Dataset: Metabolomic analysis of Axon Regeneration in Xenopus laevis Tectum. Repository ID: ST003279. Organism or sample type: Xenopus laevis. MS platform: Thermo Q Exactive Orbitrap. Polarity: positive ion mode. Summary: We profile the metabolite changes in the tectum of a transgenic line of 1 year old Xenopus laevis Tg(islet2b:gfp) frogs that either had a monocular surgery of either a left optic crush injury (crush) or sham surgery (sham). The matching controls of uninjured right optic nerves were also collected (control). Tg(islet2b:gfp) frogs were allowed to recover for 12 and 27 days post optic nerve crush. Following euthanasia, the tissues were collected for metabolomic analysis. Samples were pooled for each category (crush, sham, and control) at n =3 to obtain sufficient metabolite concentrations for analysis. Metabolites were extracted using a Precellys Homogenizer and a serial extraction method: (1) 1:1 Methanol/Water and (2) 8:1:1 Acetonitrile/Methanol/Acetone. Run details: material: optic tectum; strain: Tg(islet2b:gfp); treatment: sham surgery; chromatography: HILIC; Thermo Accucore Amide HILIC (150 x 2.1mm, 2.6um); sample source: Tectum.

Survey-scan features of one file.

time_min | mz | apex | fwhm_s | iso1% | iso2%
4.78 | 90.0916 | 7.5e5 | 48 | - | -
4.78 | 122.0962 | 3.7e5 | 9 | - | -
4.78 | 82.0655 | 3.2e5 | 28 | - | -
4.78 | 69.0452 | 2.8e5 | 6 | - | -
4.79 | 104.1213 | 2.2e5 | 9 | - | -
4.81 | 104.0960 | 8.1e5 | 8 | - | -
4.81 | 104.1022 | 4.4e5 | 7 | - | -
4.81 | 104.1016 | 4.0e5 | 17 | - | -
4.81 | 104.0993 | 3.4e5 | 17 | - | -
4.81 | 104.0784 | 3.3e5 | 9 | - | -
4.83 | 104.1005 | 7.4e5 | 5 | - | -
4.84 | 207.1121 | 1.5e5 | 13 | - | -
4.84 | 87.7186 | 1.2e5 | 6 | - | -
4.86 | 207.2061 | 1.0e6 | 10 | 13 | -
4.86 | 243.1826 | 1.0e6 | 14 | 12 | 26
4.86 | 253.2113 | 4.2e5 | 8 | - | -
4.86 | 332.3300 | 3.5e5 | 10 | 30 | -
4.86 | 304.2988 | 3.4e5 | 13 | - | -
4.86 | 120.1018 | 3.2e5 | 17 | - | -
4.88 | 278.0662 | 5.0e5 | 4 | 36 | -
4.88 | 173.1279 | 3.0e5 | 5 | - | -
4.88 | 120.0807 | 2.6e5 | 13 | - | -
4.88 | 206.1017 | 1.4e5 | 15 | - | -
4.88 | 210.1693 | 1.4e5 | 12 | - | -
4.88 | 220.1172 | 1.2e5 | 15 | - | -
4.90 | 104.1263 | 3.0e5 | 8 | - | -
4.93 | 133.1050 | 3.2e5 | 13 | - | -
4.93 | 148.1328 | 2.9e5 | 15 | - | -
4.93 | 196.2054 | 2.2e5 | 16 | - | -
4.93 | 782.5662 | 1.3e5 | 7 | 36 | -
4.95 | 167.1538 | 1.2e5 | 7 | - | -
4.97 | 273.1663 | 2.8e5 | 10 | - | -
4.97 | 168.1225 | 1.4e5 | 88 | - | -
4.98 | 137.1183 | 5.5e5 | 7 | - | -
4.98 | 176.1640 | 2.8e5 | 7 | - | -
4.98 | 298.3094 | 2.5e5 | 14 | - | -
4.98 | 301.2838 | 2.1e5 | 10 | - | -
4.98 | 240.1797 | 2.1e5 | 9 | - | -
4.98 | 217.1040 | 1.3e5 | 9 | - | -
4.98 | 215.1247 | 1.1e5 | 9 | - | -
5.00 | 102.0915 | 1.1e6 | 14 | - | -
5.07 | 243.1828 | 5.5e5 | 4 | - | -
5.07 | 207.2062 | 3.8e5 | 4 | - | -
5.07 | 273.1664 | 3.4e5 | 4 | - | -
5.12 | 83.0621 | 2.0e5 | 5 | - | -
5.14 | 118.1226 | 1.2e6 | 5 | - | -
5.14 | 111.0918 | 4.3e5 | 4 | 12 | -
5.14 | 90.9770 | 3.8e5 | 4 | - | -
5.14 | 243.1828 | 3.4e5 | 4 | - | -
5.14 | 106.9508 | 3.1e5 | 4 | - | -
5.14 | 256.2992 | 2.6e5 | 4 | - | -
5.14 | 332.3303 | 2.5e5 | 3 | - | -
5.14 | 96.9221 | 2.3e5 | 4 | - | -
5.14 | 298.3097 | 2.3e5 | 4 | - | -
5.14 | 273.1664 | 2.1e5 | 4 | - | -
5.14 | 760.5835 | 1.8e5 | 4 | - | -
5.14 | 182.0856 | 1.6e5 | 4 | - | -
5.14 | 112.8957 | 1.4e5 | 4 | - | -
5.14 | 278.0664 | 1.2e5 | 4 | - | -
5.14 | 148.1329 | 1.1e5 | 4 | - | -
5.16 | 121.0161 | 1.2e6 | 5 | 3 | 6
5.16 | 146.9800 | 9.0e5 | 5 | - | -
5.16 | 87.0920 | 8.4e5 | 6 | - | -
5.16 | 323.2241 | 6.0e5 | 3 | - | -
5.16 | 232.1149 | 3.6e5 | 5 | 12 | -
5.16 | 176.1641 | 3.1e5 | 4 | - | -
5.16 | 265.1110 | 3.1e5 | 5 | - | -
5.16 | 132.0030 | 2.8e5 | 4 | - | -
5.16 | 304.2991 | 2.7e5 | 3 | - | -
5.16 | 122.9245 | 2.6e5 | 4 | - | -
5.16 | 203.2225 | 2.6e5 | 5 | - | -
5.16 | 196.2055 | 2.3e5 | 5 | - | -
5.16 | 174.9376 | 2.1e5 | 4 | - | -
5.16 | 233.0780 | 1.7e5 | 5 | - | -
5.16 | 121.9744 | 1.6e5 | 4 | - | -
5.16 | 289.1403 | 1.5e5 | 3 | - | -
5.16 | 190.9115 | 1.5e5 | 4 | - | -
5.16 | 147.9768 | 1.5e5 | 4 | - | -
5.16 | 318.2915 | 1.3e5 | 4 | - | -
5.16 | 300.3253 | 1.3e5 | 3 | 19 | -
5.16 | 196.1440 | 1.2e5 | 5 | - | -
5.16 | 271.1298 | 1.1e5 | 4 | - | -
5.16 | 188.9533 | 1.1e5 | 4 | - | -
5.16 | 83.0629 | 1.1e5 | 6 | - | -
5.16 | 217.1041 | 1.1e5 | 5 | - | -
5.16 | 258.8988 | 1.0e5 | 4 | - | -
5.23 | 91.1137 | 4.0e5 | 4 | - | -
5.23 | 122.9245 | 1.7e5 | 5 | - | -
5.23 | 120.1020 | 1.3e5 | 5 | - | -
5.23 | 265.1112 | 1.3e5 | 5 | - | -
5.23 | 190.9116 | 1.1e5 | 5 | - | -
5.25 | 90.9771 | 9.6e5 | 4 | - | -
5.25 | 116.1071 | 7.2e5 | 5 | - | -
5.25 | 111.0919 | 3.8e5 | 4 | - | -
5.25 | 106.9508 | 3.0e5 | 5 | - | -
5.25 | 158.9638 | 2.6e5 | 4 | - | -
5.25 | 323.2243 | 2.2e5 | 5 | - | -
5.25 | 256.2994 | 2.1e5 | 4 | - | -
5.25 | 97.0764 | 2.1e5 | 6 | 6 | -
5.25 | 207.2064 | 2.1e5 | 4 | - | -
5.25 | 298.3099 | 2.0e5 | 4 | - | -
5.25 | 176.1643 | 1.9e5 | 4 | - | -
5.25 | 332.3304 | 1.9e5 | 4 | - | -
5.25 | 96.9222 | 1.9e5 | 4 | - | -
5.25 | 304.2993 | 1.7e5 | 4 | 31 | -
5.25 | 80.9484 | 1.6e5 | 4 | - | -
5.25 | 313.1979 | 1.2e5 | 4 | - | -
5.25 | 243.1830 | 1.1e5 | 4 | - | -
5.28 | 97.0400 | 6.3e5 | 13 | - | -
5.28 | 102.0553 | 5.4e5 | 4 | - | -
5.28 | 82.0531 | 4.4e5 | 13 | - | -
5.35 | 81.0453 | 1.2e6 | 8 | - | -
5.35 | 104.1053 | 1.2e6 | 8 | - | -
5.35 | 105.1043 | 8.0e5 | 4 | 4 | -
5.35 | 104.1047 | 7.8e5 | 4 | - | -
5.35 | 104.1042 | 5.7e5 | 5 | - | -
5.35 | 104.1027 | 5.1e5 | 4 | - | -
5.35 | 104.1108 | 4.7e5 | 5 | - | -
5.35 | 104.0789 | 4.7e5 | 6 | 6 | -
5.35 | 106.9508 | 4.6e5 | 8 | - | -
5.35 | 88.0762 | 4.5e5 | 8 | - | -
5.35 | 104.1134 | 3.3e5 | 4 | - | -
5.35 | 97.0764 | 3.2e5 | 8 | - | -
5.35 | 80.9484 | 2.6e5 | 6 | - | -
5.35 | 215.1250 | 2.2e5 | 4 | - | -
5.35 | 86.0969 | 2.0e5 | 4 | - | -
5.35 | 88.1126 | 1.1e5 | 8 | - | -
5.35 | 96.9222 | 1.1e5 | 4 | - | -
5.40 | 132.0031 | 1.3e6 | 5 | 3 | -
5.40 | 166.1071 | 1.3e6 | 8 | 5 | 6
5.40 | 79.9903 | 1.2e6 | 6 | 3 | 11
5.40 | 172.9795 | 9.5e5 | 7 | - | -
5.40 | 232.1151 | 8.8e5 | 4 | 8 | -
5.40 | 123.0791 | 8.2e5 | 5 | - | -
5.40 | 240.9666 | 7.9e5 | 5 | 4 | -
5.40 | 116.0707 | 6.7e5 | 6 | 6 | -
5.40 | 182.0857 | 6.3e5 | 4 | - | -
5.40 | 273.1666 | 5.2e5 | 9 | 11 | -
5.40 | 242.9250 | 5.1e5 | 8 | 5 | 8
5.40 | 118.0863 | 4.7e5 | 8 | - | -
5.40 | 203.2227 | 4.4e5 | 8 | 9 | -
5.40 | 215.1250 | 4.4e5 | 3 | 11 | -
5.40 | 255.1561 | 3.9e5 | 8 | 15 | -
5.40 | 174.9377 | 3.3e5 | 8 | - | -
5.40 | 217.1043 | 3.2e5 | 8 | 6 | -
5.40 | 122.0812 | 3.1e5 | 9 | - | -
5.40 | 294.9382 | 3.0e5 | 6 | - | -
5.40 | 308.9538 | 2.9e5 | 6 | - | -
5.40 | 146.0186 | 2.8e5 | 5 | - | -
5.40 | 135.0027 | 2.6e5 | 4 | - | -
5.40 | 130.1589 | 2.5e5 | 10 | 5 | -
5.40 | 332.3304 | 2.5e5 | 9 | 26 | -
5.40 | 256.9405 | 2.3e5 | 8 | - | -
5.40 | 150.0581 | 2.3e5 | 6 | - | -
5.40 | 216.9223 | 2.0e5 | 8 | - | -
5.40 | 121.9744 | 1.8e5 | 5 | - | -
5.40 | 126.1025 | 1.6e5 | 5 | - | -
5.40 | 188.9533 | 1.6e5 | 8 | - | -
5.40 | 376.9410 | 1.6e5 | 6 | - | -
5.40 | 196.1441 | 1.4e5 | 5 | - | -
5.40 | 254.9822 | 1.3e5 | 5 | - | -
5.40 | 176.0655 | 1.3e5 | 5 | - | -
5.40 | 322.9694 | 1.2e5 | 5 | - | -
5.40 | 324.9277 | 1.2e5 | 9 | - | -
5.40 | 186.9951 | 1.2e5 | 7 | - | -
5.40 | 182.0810 | 1.1e5 | 7 | - | -
5.42 | 84.0642 | 1.9e5 | 6 | - | -
5.42 | 87.0920 | 1.2e5 | 4 | - | -
5.44 | 313.1978 | 3.8e5 | 6 | 14 | -
5.44 | 256.2992 | 3.7e5 | 6 | 13 | -
5.44 | 304.2992 | 3.4e5 | 6 | 21 | -
5.44 | 298.3098 | 2.8e5 | 6 | 20 | -
5.44 | 196.2057 | 2.4e5 | 9 | 15 | -
5.44 | 318.2915 | 1.7e5 | 6 | 21 | 28
5.44 | 310.9121 | 1.5e5 | 9 | - | -
5.44 | 362.9253 | 1.5e5 | 6 | - | -
5.44 | 148.1330 | 1.2e5 | 5 | - | -
5.44 | 300.3254 | 1.2e5 | 6 | 21 | -
5.47 | 79.9901 | 6.7e5 | 6 | 5 | 20
5.56 | 138.1217 | 7.5e5 | 7 | - | -
5.56 | 113.1074 | 4.7e5 | 4 | 5 | -
5.56 | 116.0706 | 3.7e5 | 4 | - | -
5.56 | 118.1226 | 3.0e5 | 4 | 5 | -
5.56 | 102.1279 | 2.6e5 | 3 | - | -
5.56 | 158.9637 | 2.6e5 | 10 | - | -
5.56 | 232.1149 | 2.4e5 | 8 | 10 | -
5.56 | 90.9769 | 2.4e5 | 7 | - | -
5.56 | 121.0162 | 2.3e5 | 4 | 7 | -
5.56 | 273.1663 | 2.0e5 | 8 | - | -
5.56 | 81.0452 | 2.0e5 | 3 | - | -
5.56 | 199.9901 | 2.0e5 | 4 | - | -
5.56 | 172.9793 | 2.0e5 | 7 | 6 | -
5.56 | 144.9818 | 2.0e5 | 4 | - | -
5.56 | 116.1070 | 1.8e5 | 4 | 6 | -
5.56 | 210.1330 | 1.8e5 | 8 | - | -
5.56 | 146.0185 | 1.7e5 | 6 | - | -
5.56 | 308.9535 | 1.5e5 | 4 | 6 | -
5.56 | 203.2225 | 1.4e5 | 4 | 12 | -
5.56 | 215.1248 | 1.3e5 | 4 | - | -
5.56 | 255.1559 | 1.2e5 | 4 | 9 | -
